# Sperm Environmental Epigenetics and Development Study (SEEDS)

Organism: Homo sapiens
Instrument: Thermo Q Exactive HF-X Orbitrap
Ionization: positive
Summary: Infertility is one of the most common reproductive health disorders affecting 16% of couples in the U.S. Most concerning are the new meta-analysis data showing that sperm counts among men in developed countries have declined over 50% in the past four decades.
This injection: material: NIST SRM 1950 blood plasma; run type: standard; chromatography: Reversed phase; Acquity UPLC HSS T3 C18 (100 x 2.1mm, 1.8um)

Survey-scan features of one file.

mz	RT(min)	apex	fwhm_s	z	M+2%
109.1013	13.55	6.8e6	6	-	-
95.0856	13.55	5.2e6	6	-	-
121.1013	13.55	4.8e6	6	-	-
107.0857	13.55	4.3e6	8	-	-
139.1119	13.55	3.9e6	6	-	-
149.1327	13.55	3.9e6	8	-	-
151.1483	13.55	3.5e6	8	-	-
91.0543	13.55	3.2e6	6	-	-
167.1432	13.55	3.0e6	8	-	-
119.0857	13.55	2.4e6	6	-	-
105.0700	13.55	2.4e6	6	-	-
255.2318	13.55	2.3e6	5	-	-
125.0963	13.55	1.9e6	6	-	-
97.0649	13.55	1.8e6	6	-	-
93.0700	13.55	1.3e6	6	-	-
281.1721	13.55	1.2e6	8	-	-
94.0414	13.55	9.1e5	8	-	-
111.0806	13.55	8.8e5	6	-	-
227.2007	13.55	6.8e5	6	-	-
181.1588	13.55	6.3e5	6	-	-
213.1850	13.55	3.5e5	21	-	-
179.1049	13.55	2.9e5	69	-	-
299.1618	13.57	1.1e7	5	-	-
241.1775	13.57	5.0e6	5	-	-
221.1174	13.57	3.9e6	8	-	-
357.2788	13.57	3.3e6	8	-	-
186.1854	13.57	9.9e5	8	-	-
164.9908	13.57	5.9e5	15	-	-
237.1098	13.57	2.8e5	47	-	-
150.1127	13.57	2.4e5	14	-	-
173.0289	13.60	1.2e7	97	-	-
272.2948	13.60	2.7e6	6	-	-
172.9790	13.60	1.9e6	351	-	-
185.1538	13.60	1.9e6	6	-	-
314.3054	13.60	1.6e6	6	-	-
414.3005	13.60	1.5e6	8	-	-
140.9805	13.60	4.1e5	179	-	-
185.0314	13.60	3.2e5	252	-	-
156.9988	13.60	2.6e5	37	-	-
123.0130	13.60	2.2e5	12	-	-
194.1177	13.60	2.2e5	8	-	-
181.0385	13.62	1.2e7	120	1	-
134.9966	13.62	5.9e6	15	-	-
331.1880	13.62	2.1e6	5	-	-
249.0258	13.62	4.5e5	196	-	-
225.1829	13.62	4.3e5	9	-	-
200.0091	13.62	3.3e5	28	-	-
190.9781	13.62	3.3e5	45	-	-
141.0903	13.62	3.2e5	19	-	-
151.0018	13.62	3.0e5	37	-	-
152.9856	13.62	2.9e5	131	-	-
206.9912	13.62	2.2e5	12	-	-
166.9808	13.65	4.7e5	101	-	-
319.2243	13.65	3.7e5	22	-	-
223.1667	13.68	5.1e5	57	-	-
313.1624	13.68	4.9e5	9	-	-
134.0380	13.68	2.5e5	22	-	-
93.0548	13.73	1.8e6	662	-	-
139.0699	13.73	6.5e5	19	-	-
248.9374	13.73	3.3e5	116	-	-
294.9199	13.73	3.1e5	20	-	-
141.1276	13.73	2.6e5	23	-	-
100.9321	13.73	2.4e5	34	-	-
153.0436	13.73	2.2e5	12	-	-
176.1283	13.73	2.1e5	12	-	-
132.9584	13.75	1.1e7	28	-	-
129.0304	13.75	9.3e6	12	-	-
134.9966	13.75	5.8e6	8	-	-
201.0435	13.75	4.8e6	291	-	-
272.2949	13.75	2.8e6	6	-	-
191.1796	13.75	2.0e6	6	-	-
233.0697	13.75	1.5e6	264	-	-
267.1930	13.75	8.8e5	8	-	-
183.0271	13.75	7.7e5	372	-	-
255.0208	13.75	7.4e5	141	-	-
209.0334	13.75	6.1e5	250	-	-
269.9853	13.75	5.6e5	77	-	-
247.0589	13.75	3.8e5	157	-	-
157.1225	13.75	3.4e5	25	-	-
180.1360	13.75	2.6e5	25	-	-
87.9716	13.75	2.3e5	12	-	-
219.1745	13.75	2.3e5	8	-	-
122.9750	13.78	1.1e7	48	-	-
133.0347	13.78	7.5e6	510	-	-
331.1881	13.78	7.0e6	6	-	-
154.9558	13.78	5.0e6	433	-	-
141.0504	13.78	4.9e6	337	-	-
337.0750	13.78	3.2e6	14	-	-
316.2848	13.78	3.0e6	6	-	-
116.9840	13.78	1.5e6	103	-	-
176.9746	13.78	8.9e5	323	-	-
222.9946	13.78	6.4e5	127	-	-
216.9996	13.78	5.5e5	256	-	-
241.9904	13.78	5.2e5	155	-	-
226.9620	13.78	4.2e5	198	-	-
154.1228	13.78	3.0e5	104	-	-
149.1327	13.78	2.8e5	9	-	-
190.0388	13.78	2.6e5	139	-	-
185.0662	13.78	2.5e5	19	-	-
113.0599	13.78	2.3e5	8	-	-
126.0551	13.78	2.0e5	12	-	-
299.1619	13.81	1.0e7	5	-	-
161.0963	13.81	1.8e6	6	-	-
254.2171	13.81	1.8e6	8	-	-
325.1987	13.81	1.2e6	6	-	-
186.9820	13.81	8.5e5	212	-	-
149.0158	13.81	7.5e5	30	-	-
187.0643	13.81	2.2e5	17	-	-
135.9929	13.83	3.9e5	331	-	-
295.2273	13.83	3.5e5	15	-	-
340.3211	13.86	1.3e6	6	-	-
179.1068	13.86	1.0e6	5	-	-
88.0394	13.86	2.7e5	23	-	-
187.9822	13.86	2.3e5	25	-	-
167.0496	13.86	2.1e5	17	-	-
221.1513	13.88	2.2e6	5	-	-
219.1381	13.88	1.6e6	6	-	-
179.0003	13.88	1.1e6	424	-	-
202.0469	13.88	4.0e5	248	-	-
111.1170	13.88	3.9e5	12	-	-
97.1013	13.88	3.3e5	49	-	-
202.0070	13.88	2.2e5	8	-	-
128.9640	13.91	2.2e5	13	-	-
263.1982	13.93	5.2e5	44	-	-
122.9750	13.96	1.1e7	16	-	-
119.0858	13.96	1.4e6	6	-	-
333.2036	13.96	3.6e5	9	-	-
188.9793	13.96	2.6e5	16	-	-
171.1381	13.96	1.9e5	14	-	-
381.2613	13.99	3.4e6	9	-	-
295.2270	13.99	1.2e6	6	-	-
164.9813	13.99	3.2e5	14	-	-
129.0912	13.99	3.0e5	77	-	-
213.1850	13.99	2.9e5	14	-	-
203.9934	13.99	2.5e5	34	-	-
149.0234	14.01	1.2e7	6	-	-
335.2193	14.01	8.9e6	8	1	-
163.0391	14.01	6.7e6	6	-	-
181.0497	14.01	6.4e6	6	-	-
249.1845	14.01	2.9e6	6	-	-
293.1260	14.01	2.4e6	5	-	-
281.1725	14.04	1.4e6	9	-	-
139.0631	14.04	2.8e5	11	-	-
139.0834	14.04	2.4e5	12	-	-
191.0857	14.07	4.5e6	5	-	-
277.1200	14.07	1.5e6	5	-	-
307.1880	14.07	9.7e5	8	-	-
425.2877	14.07	6.0e5	11	-	-
319.1880	14.07	3.8e5	14	-	-
284.3312	14.09	5.6e5	6	-	-
150.1127	14.09	2.3e5	25	-	-
223.1330	14.12	6.5e6	5	-	-
307.2632	14.12	1.7e6	5	-	-
327.0082	14.12	2.8e5	16	-	-
176.1283	14.12	2.3e5	14	-	-
337.2348	14.14	4.5e6	6	-	-
414.3367	14.14	2.7e6	6	-	-
301.1774	14.14	1.1e6	6	-	-
279.2321	14.14	7.2e5	11	-	-
131.9616	14.17	3.3e6	363	-	-
221.1537	14.17	1.0e6	6	-	-
365.1359	14.19	7.3e6	6	-	-
243.1356	14.19	3.9e6	6	-	-
163.0755	14.19	3.1e6	6	-	-
161.0962	14.19	2.8e6	6	-	-
289.1773	14.19	2.3e6	5	-	-
195.1017	14.19	9.0e5	8	-	-
159.1170	14.19	8.3e5	8	-	-
207.1744	14.19	6.9e5	8	-	-
155.0318	14.19	3.2e5	108	-	-
153.0911	14.19	2.2e5	9	-	-
134.0380	14.19	2.1e5	20	-	-
357.2788	14.22	3.7e6	5	-	-
255.1930	14.22	3.6e6	5	-	-
164.9904	14.22	4.4e5	11	-	-
141.0901	14.22	3.2e5	38	-	-
106.9572	14.22	2.6e5	57	-	-
158.0966	14.22	2.3e5	22	-	-
99.0442	14.22	2.1e5	17	-	-
339.2505	14.27	7.9e6	6	-	-
293.2084	14.27	1.3e6	8	-	-
187.1330	14.27	4.4e5	12	-	-
137.0661	14.27	2.6e5	16	-	-
124.9300	14.27	2.5e5	20	-	-
136.0734	14.27	2.3e5	20	-	-
129.0304	14.30	1.0e7	34	-	-
331.1878	14.30	7.8e5	11	-	-
139.0424	14.30	5.0e5	163	-	-
185.0660	14.30	2.5e5	11	-	-
283.2631	14.32	8.7e6	6	-	-
416.3159	14.32	4.3e6	5	-	-
291.1928	14.32	1.1e6	8	-	-
191.9827	14.32	8.3e5	252	-	-
161.0296	14.32	4.3e5	209	-	-
180.9804	14.32	4.0e5	129	-	-
166.0618	14.32	3.7e5	268	-	-
209.1899	14.32	2.8e5	12	-	-
291.2293	14.35	2.2e6	5	-	-
164.9904	14.38	6.0e5	14	-	-
170.9846	14.38	2.4e5	30	-	-
